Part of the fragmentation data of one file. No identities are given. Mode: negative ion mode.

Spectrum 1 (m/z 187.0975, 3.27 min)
# mass/charge|int
125.0973|100.0
187.0977|77.6

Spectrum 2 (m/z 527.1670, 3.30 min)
# mass/charge|int
123.0086|28.2
242.0459|37.3
300.0751|44.6
512.1436|87.0
527.1672|100.0

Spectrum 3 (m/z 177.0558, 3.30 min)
# mass/charge|int
133.0661|100.0
177.0560|38.5

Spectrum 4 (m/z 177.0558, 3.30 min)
# mass/charge|int
133.0660|100.0
177.0559|42.5

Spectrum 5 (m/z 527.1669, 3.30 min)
# mass/charge|int
527.1671|100.0

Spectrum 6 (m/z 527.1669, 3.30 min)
# mass/charge|int
300.0751|15.9
512.1435|32.3
527.1671|100.0

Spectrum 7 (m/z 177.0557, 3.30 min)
# mass/charge|int
133.0659|100.0
177.0560|39.7

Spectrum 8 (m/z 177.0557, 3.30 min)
# mass/charge|int
177.0558|100.0

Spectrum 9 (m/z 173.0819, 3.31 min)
# mass/charge|int
129.0922|100.0
173.0822|55.0

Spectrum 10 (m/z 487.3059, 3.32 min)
# mass/charge|int
96.9602|4.3
112.9857|21.0
116.9286|2.6
121.0296|4.0
132.8679|5.0
134.8652|3.5
138.0197|100.0
139.0230|6.4
144.0455|7.8
146.9660|3.6
152.9786|2.6
160.8420|8.1
162.8391|7.8
164.9273|2.7
173.0819|3.3
174.9561|23.1
177.0557|4.3
178.0509|4.3
180.9734|3.8
200.1292|4.8
257.1509|2.6
261.1344|5.7
285.1708|3.5
293.1067|2.6
299.1136|7.5
455.1714|7.4
457.1871|9.8
487.3058|4.2

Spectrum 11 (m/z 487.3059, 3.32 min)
# mass/charge|int
487.3062|100.0

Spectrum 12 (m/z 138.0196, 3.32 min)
# mass/charge|int
108.0217|72.0
138.0197|100.0

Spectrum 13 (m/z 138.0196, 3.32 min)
# mass/charge|int
108.0218|69.4
138.0197|100.0

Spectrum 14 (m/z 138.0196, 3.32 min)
# mass/charge|int
137.0242|2.1
138.0195|100.0

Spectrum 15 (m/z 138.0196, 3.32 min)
# mass/charge|int
108.0217|32.3
138.0197|100.0

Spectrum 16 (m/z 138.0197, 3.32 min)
# mass/charge|int
108.0218|29.8
138.0198|100.0

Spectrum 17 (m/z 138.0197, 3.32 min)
# mass/charge|int
108.0219|29.0
138.0199|100.0

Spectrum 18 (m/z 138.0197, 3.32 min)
# mass/charge|int
108.0218|71.8
138.0197|100.0

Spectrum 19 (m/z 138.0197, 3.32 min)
# mass/charge|int
108.0218|65.5
138.0198|100.0

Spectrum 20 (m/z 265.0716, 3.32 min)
# mass/charge|int
265.0717|100.0

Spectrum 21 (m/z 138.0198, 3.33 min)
# mass/charge|int
108.0218|30.2
138.0198|100.0

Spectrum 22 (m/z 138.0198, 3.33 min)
# mass/charge|int
108.0219|30.7
138.0198|100.0

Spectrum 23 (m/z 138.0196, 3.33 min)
# mass/charge|int
108.0218|31.2
138.0197|100.0

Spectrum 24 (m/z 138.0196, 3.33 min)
# mass/charge|int
108.0217|29.7
138.0197|100.0

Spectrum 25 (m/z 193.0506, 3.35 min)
# mass/charge|int
193.0505|100.0

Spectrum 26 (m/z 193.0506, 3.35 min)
# mass/charge|int
178.0273|37.0
193.0507|100.0

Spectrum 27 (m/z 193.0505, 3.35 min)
# mass/charge|int
178.0275|21.5
193.0508|100.0

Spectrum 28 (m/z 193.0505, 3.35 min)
# mass/charge|int
178.0269|24.7
193.0504|100.0

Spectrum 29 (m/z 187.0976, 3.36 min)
# mass/charge|int
187.0976|100.0

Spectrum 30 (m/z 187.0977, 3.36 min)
# mass/charge|int
125.0973|100.0
187.0979|76.6

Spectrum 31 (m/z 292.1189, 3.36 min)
# mass/charge|int
292.1192|100.0

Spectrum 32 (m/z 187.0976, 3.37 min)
# mass/charge|int
125.0972|100.0
187.0978|47.2

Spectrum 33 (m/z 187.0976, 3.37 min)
# mass/charge|int
125.0972|100.0
187.0977|59.7

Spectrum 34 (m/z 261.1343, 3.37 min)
# mass/charge|int
187.0975|3.5
261.1343|100.0

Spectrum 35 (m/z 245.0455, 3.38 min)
# mass/charge|int
245.0454|100.0

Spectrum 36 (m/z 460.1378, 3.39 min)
# mass/charge|int
460.1379|100.0

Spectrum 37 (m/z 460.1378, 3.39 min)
# mass/charge|int
78.9590|35.7
171.0064|100.0
373.0568|22.2
442.1271|30.6
460.1381|69.8

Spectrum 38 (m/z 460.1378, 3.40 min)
# mass/charge|int
78.9589|100.0
171.0063|52.7

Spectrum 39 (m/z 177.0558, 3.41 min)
# mass/charge|int
133.0661|100.0
177.0560|36.3

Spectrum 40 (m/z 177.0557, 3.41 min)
# mass/charge|int
133.0658|100.0
177.0555|38.4

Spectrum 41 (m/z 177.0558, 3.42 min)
# mass/charge|int
133.0660|100.0
177.0558|37.4

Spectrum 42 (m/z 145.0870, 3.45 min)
# mass/charge|int
99.0816|100.0
145.0871|48.7

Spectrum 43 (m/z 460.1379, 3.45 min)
# mass/charge|int
78.9589|37.2
171.0066|100.0
373.0570|21.2
442.1273|27.6
460.1380|60.4

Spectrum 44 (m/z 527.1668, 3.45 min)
# mass/charge|int
280.0254|68.9
527.1669|100.0

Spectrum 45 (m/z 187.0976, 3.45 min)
# mass/charge|int
125.0973|100.0
187.0977|57.2

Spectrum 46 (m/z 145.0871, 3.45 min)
# mass/charge|int
145.0871|100.0

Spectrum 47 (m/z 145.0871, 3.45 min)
# mass/charge|int
99.0817|100.0
145.0872|77.8

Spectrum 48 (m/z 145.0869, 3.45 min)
# mass/charge|int
99.0816|100.0
145.0871|74.3

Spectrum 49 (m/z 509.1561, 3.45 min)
# mass/charge|int
181.0506|4.1
187.0975|100.0
188.1007|9.9
209.0794|6.6
509.1561|5.2

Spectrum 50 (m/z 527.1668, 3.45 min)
# mass/charge|int
527.1665|100.0

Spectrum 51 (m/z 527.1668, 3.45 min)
# mass/charge|int
527.1671|100.0
